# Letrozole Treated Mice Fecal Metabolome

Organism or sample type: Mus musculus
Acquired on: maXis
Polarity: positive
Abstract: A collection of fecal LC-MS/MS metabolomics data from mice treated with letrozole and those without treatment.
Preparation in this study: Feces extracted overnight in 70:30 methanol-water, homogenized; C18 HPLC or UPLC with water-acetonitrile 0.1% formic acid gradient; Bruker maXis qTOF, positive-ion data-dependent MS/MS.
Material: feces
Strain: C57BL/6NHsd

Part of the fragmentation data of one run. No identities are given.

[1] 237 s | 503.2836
tall: 120.0755, 213.1561
medium: 105.0267, 110.0666, 116.0688, 119.0816, 163.0708, 169.1295, 187.1412, 197.1258, 217.1615, 233.1649, 241.1485, 263.1338

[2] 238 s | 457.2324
tall: 107.0443, 144.0988, 206.1144
medium: 125.1023, 126.0863, 180.0997, 205.1312, 207.1190, 249.0380, 259.0924, 291.1922, 292.1509, 309.1781, 310.1725

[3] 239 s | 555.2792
tall: 136.0382
medium: 110.0694, 116.0656, 137.0370, 137.0556, 187.1399, 221.1240, 265.1536, 266.1532, 309.1394, 337.1068, 511.2614, 553.3286, 555.2819

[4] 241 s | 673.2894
tall: 163.0731, 344.1739, 548.2003, 673.2913
medium: 149.0564, 263.1368, 337.1117, 343.1565, 345.1768, 361.1049, 365.1288, 468.2580, 469.2549, 549.2016

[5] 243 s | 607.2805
tall: 295.1504, 299.1391, 327.1354, 337.1066
medium: 116.0657, 215.1493, 235.1306, 263.1347, 264.1356, 296.1668, 300.1421, 338.1036, 465.2623, 474.2146

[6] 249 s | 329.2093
tall: 105.0286, 149.0553, 225.0929
medium: 91.0484, 107.0458, 173.0551, 207.0737, 210.0626, 211.0700, 249.0910, 253.0812, 260.0785, 267.0945, 277.0821

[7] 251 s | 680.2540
tall: 337.1016, 365.1338
medium: 338.1081, 366.1360, 367.1405

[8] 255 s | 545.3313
tall: 176.1038, 289.1884
medium: 177.1052, 178.0835, 179.0914, 229.1525, 290.1906, 317.1808, 318.1821, 337.1005
short: 86.0896, 116.0682, 514.2372

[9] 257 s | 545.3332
tall: 176.1036, 289.1882
medium: 177.1089, 229.1498, 317.1830, 337.1052, 545.3260
short: 160.1134, 179.0805, 180.1002, 211.1287, 265.1414, 290.1924, 291.2253

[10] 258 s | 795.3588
tall: 411.1549, 559.2043, 560.2094
medium: 233.0729, 237.1510, 263.1389, 295.0584, 412.1506, 478.2672, 484.2477, 531.2019, 533.2247, 561.2084, 795.3640

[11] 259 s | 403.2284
tall: 331.2067
medium: 332.2115, 403.2284
short: 333.2108

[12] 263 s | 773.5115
tall: 463.1818
medium: 263.1414, 341.1712, 451.1641, 464.1944, 773.5010
short: 399.2687, 412.2176

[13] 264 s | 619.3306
tall: 250.1049
medium: 132.0803, 136.0709, 213.1218, 215.0981, 229.1532, 251.1043, 263.1409, 281.1411, 337.1055, 357.1673, 363.1892, 365.1322, 391.1869

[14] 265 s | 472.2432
tall: 180.0979
medium: 124.0708, 133.0930, 149.0556, 157.0979, 159.0947, 171.0695, 181.1045, 183.1121, 281.0657, 324.6590, 345.1389, 347.1587, 436.2375

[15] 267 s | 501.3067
tall: 217.1681, 245.1618, 273.1577
medium: 98.0928, 116.0669, 120.0771, 132.0742, 134.0911, 180.1011, 228.0386, 229.1540, 246.1648, 274.1588, 291.0765

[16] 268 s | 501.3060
tall: 217.1675, 245.1622, 273.1595
medium: 98.0920, 116.0659, 132.0767, 134.0925, 246.1665, 274.1587
short: 218.1715

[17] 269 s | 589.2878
tall: 343.1630, 344.1706
medium: 468.2502, 469.2562

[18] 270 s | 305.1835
tall: 180.0981
medium: 120.0767, 121.0851, 122.0876, 134.0926, 162.0858, 181.1026

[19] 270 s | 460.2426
tall: 116.0659, 120.0764, 170.1138
medium: 121.0977, 160.9883, 171.1126, 201.0387, 210.1586, 263.1414, 277.1180, 281.2072, 355.1512, 385.1552, 395.6931

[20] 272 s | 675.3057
tall: 163.0709, 337.1035, 365.1339, 383.1268
medium: 149.0567, 180.0984, 366.1344, 384.1301, 470.2584

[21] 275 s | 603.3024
tall: 200.0874, 263.1351, 313.1724
medium: 116.0694, 120.0756, 167.0718, 199.1759, 227.1007, 228.0821, 295.1616, 314.1757, 323.1602, 341.1681, 601.2835

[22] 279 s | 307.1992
tall: 122.0924, 182.1129
medium: 107.0865, 108.0769, 109.0820, 123.0997, 131.0677, 136.1092, 159.1171, 164.1016, 165.0891, 180.1030
short: 122.1499, 227.1715

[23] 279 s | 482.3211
tall: 110.0674, 156.0727
medium: 119.0802, 120.0771, 143.0829, 148.1222, 185.1292, 197.1291, 217.1564, 228.0392, 337.0968, 359.1471, 381.2746, 437.2255

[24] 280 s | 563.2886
tall: 181.1302, 225.1577, 253.1505, 263.1335, 337.1005
medium: 116.0662, 120.0775, 124.1041, 169.1302, 209.1257, 226.1591, 254.1504, 264.1397, 273.1602

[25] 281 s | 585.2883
tall: 295.1628, 296.1700, 323.1570
medium: 120.0752, 154.0848, 156.0765, 182.0798, 211.0768, 263.1362, 267.1666, 299.1384, 306.1623, 443.2358, 526.2776

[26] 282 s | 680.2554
tall: 337.1027, 365.1336
medium: 338.1073, 366.1384

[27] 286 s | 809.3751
tall: 237.1573, 573.2230, 809.3723
medium: 220.1321, 238.1574, 263.1346, 337.0632, 408.1385, 409.1321, 425.1694, 426.1650, 547.2378, 574.2252, 661.3198

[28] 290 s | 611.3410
tall: 180.0989
medium: 124.0723, 181.1044, 229.1206, 303.1658, 337.0982
short: 113.0910, 320.1919, 553.2662, 569.2427

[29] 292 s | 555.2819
tall: 162.0520, 231.1106
medium: 120.0768, 122.0592, 163.0557, 232.1092, 247.1417, 263.1345, 265.1535, 275.1340, 303.1227, 455.3115, 457.3245, 458.3279

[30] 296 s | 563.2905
tall: 116.0679, 181.1295, 225.1570, 253.1492, 263.1350
medium: 120.0779, 169.1273, 209.1246, 221.1374, 273.1578, 274.1618, 337.1057, 561.3274, 563.2862

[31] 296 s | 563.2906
tall: 181.1285, 209.1258, 225.1559, 253.1526, 263.1356, 337.1022
medium: 116.0669, 120.0757, 121.0811, 169.1299, 226.1597, 273.1602, 400.2280, 413.3051

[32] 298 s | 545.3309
tall: 255.2039, 337.1018
medium: 120.0779, 126.1232, 137.0557, 142.1175, 146.0924, 211.1760, 256.2008, 263.1340, 283.1982, 338.1018, 398.2247, 545.3272

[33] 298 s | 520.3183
tall: 447.2907
medium: 448.2939
short: 389.2523

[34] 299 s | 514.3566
tall: 131.0657
medium: 103.0713, 109.0940, 143.1010, 161.1304, 173.0736, 189.0732, 189.1066, 201.0680, 263.1304, 310.1730, 349.1769, 375.2212, 448.2435

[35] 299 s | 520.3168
tall: 447.2921
medium: 448.2906, 520.3155

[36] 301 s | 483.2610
tall: 411.2201, 429.2307, 431.2632, 447.2386, 449.2730, 465.2538, 483.2589
medium: 377.2339, 395.2419, 412.2220, 413.2544, 432.2578, 450.2761, 466.2536

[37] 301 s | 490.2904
tall: 234.1458
medium: 86.0916, 116.0674, 235.1488, 262.1389
short: 229.1503, 447.2483

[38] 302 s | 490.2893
tall: 234.1444
medium: 86.0910, 116.0675, 229.1492, 235.1473, 262.1400, 447.2379, 465.2513
short: 117.0696, 121.0580, 355.2526, 429.2346, 431.2740

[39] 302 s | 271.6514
tall: 196.1147, 197.1047, 206.1103, 215.1163, 224.1241, 233.1266
medium: 145.0976, 149.1254, 159.1116, 175.1031, 177.0821, 199.0919, 231.0912, 257.1034

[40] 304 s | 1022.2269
tall: 355.2614, 373.2721, 391.2834, 817.5817, 818.5839
medium: 356.2613, 374.2755, 392.2886, 409.2930, 410.2965, 819.5912

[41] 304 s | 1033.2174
tall: 355.2619, 373.2715, 391.2833, 431.2739, 817.5806, 818.5837, 839.5654
medium: 374.2745, 409.2938, 624.4212, 828.5656, 829.0689, 829.5684, 840.5641

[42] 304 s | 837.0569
tall: 426.3183, 431.2739
medium: 355.2593, 373.2712, 374.2750, 391.2820, 427.3221, 432.2770, 449.2834, 632.4108, 632.9131, 633.4128
short: 837.0524

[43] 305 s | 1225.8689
tall: 373.2717, 817.5815, 818.5837
medium: 355.2573, 374.2777, 391.2820, 392.2827, 409.2921, 410.3019, 819.5856

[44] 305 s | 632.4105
tall: 355.2612, 632.4099
medium: 337.1008, 356.2633, 373.2725, 374.2757, 392.2794, 431.2718, 605.3851, 605.8876
short: 161.1288, 391.2834, 419.2899, 614.4124

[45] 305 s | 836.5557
tall: 431.2761
medium: 355.2609, 373.2708, 374.2740, 391.2825, 426.3194, 427.3222, 432.2782, 449.2874, 632.4121, 632.9117

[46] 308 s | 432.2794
tall: 105.0660, 109.1020, 147.1121, 156.0206, 157.1008, 173.1262, 175.1113, 187.1482, 285.1850, 351.1756, 353.2010, 378.2287, 420.2670, 430.3586

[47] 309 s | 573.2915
tall: 283.1635, 311.1547, 365.1343
medium: 120.0742, 170.0785, 233.1673, 239.1332, 257.1355, 263.1352, 276.1483, 285.1820, 290.2216, 337.1040, 337.1792

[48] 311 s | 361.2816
tall: 105.0299, 163.0715
medium: 105.0669, 106.0321, 143.0821, 147.0758, 161.0951, 164.0736, 260.0967, 324.2840, 325.2899, 341.3153
short: 79.0500, 159.0905

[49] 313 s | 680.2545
tall: 337.1031, 365.1341
medium: 338.1055, 366.1378
short: 367.1413

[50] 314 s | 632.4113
tall: 355.2618, 632.4080
medium: 337.1076, 337.2564, 356.2628, 371.2563, 373.2732, 374.2809, 391.2832, 410.2489, 418.7556, 446.2908, 465.2467, 605.3896

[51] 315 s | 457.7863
tall: 337.1773, 355.2619, 419.2601, 429.2225, 446.2807, 447.2345
medium: 145.0970, 161.1250, 173.1279, 410.7534, 428.2629, 437.2681, 446.7792, 448.2582

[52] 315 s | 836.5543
tall: 431.2758
medium: 373.2729, 391.2831, 426.3190, 427.3210, 432.2790, 449.2878, 632.4114, 632.9130
short: 429.2595

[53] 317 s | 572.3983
tall: 131.0658
medium: 99.0766, 103.0729, 117.0870, 169.1080, 203.1186, 232.1399, 247.1623, 317.1788, 337.1008, 381.2338, 465.2369, 470.0798, 518.3083

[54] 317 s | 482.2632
tall: 176.1042, 188.1399, 289.1898
medium: 105.0651, 132.0763, 158.0916, 160.0725, 160.1070, 169.1299, 177.1076, 245.1648, 290.1893, 337.0995, 381.2143

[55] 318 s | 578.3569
tall: 505.3327, 578.3557
medium: 337.1013, 365.1343, 506.3391, 507.3399

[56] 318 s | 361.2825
tall: 105.0285, 163.0707
medium: 91.0501, 105.0658, 106.0334, 112.0733, 170.0899, 175.0791, 197.1219, 264.2007, 301.2879
short: 145.0585, 149.0926, 164.0756

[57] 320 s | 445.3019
tall: 445.3014
medium: 93.0642, 109.0761, 112.0403, 118.0475, 133.1057, 193.1205, 216.1065, 264.0154, 367.1731, 373.2705, 427.2400, 427.2921, 429.2387

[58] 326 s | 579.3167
tall: 289.1873, 337.1030
medium: 116.0642, 153.0482, 169.1321, 176.1007, 188.1389, 245.1639, 263.1299, 323.1762, 479.2287, 505.3415, 577.3079, 577.3509

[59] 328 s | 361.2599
tall: 105.0288, 163.0729
medium: 91.0482, 93.0648, 106.0346, 107.0821, 119.0805, 121.0977, 149.0887, 177.1235, 185.1319, 275.1968, 293.2074
short: 109.0937

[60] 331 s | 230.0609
tall: 117.0656, 128.0582, 145.0603, 230.0607
medium: 102.0394, 115.0500, 128.0843, 129.0616, 144.0514, 146.0167, 155.0438, 189.0330, 214.0321, 215.0356
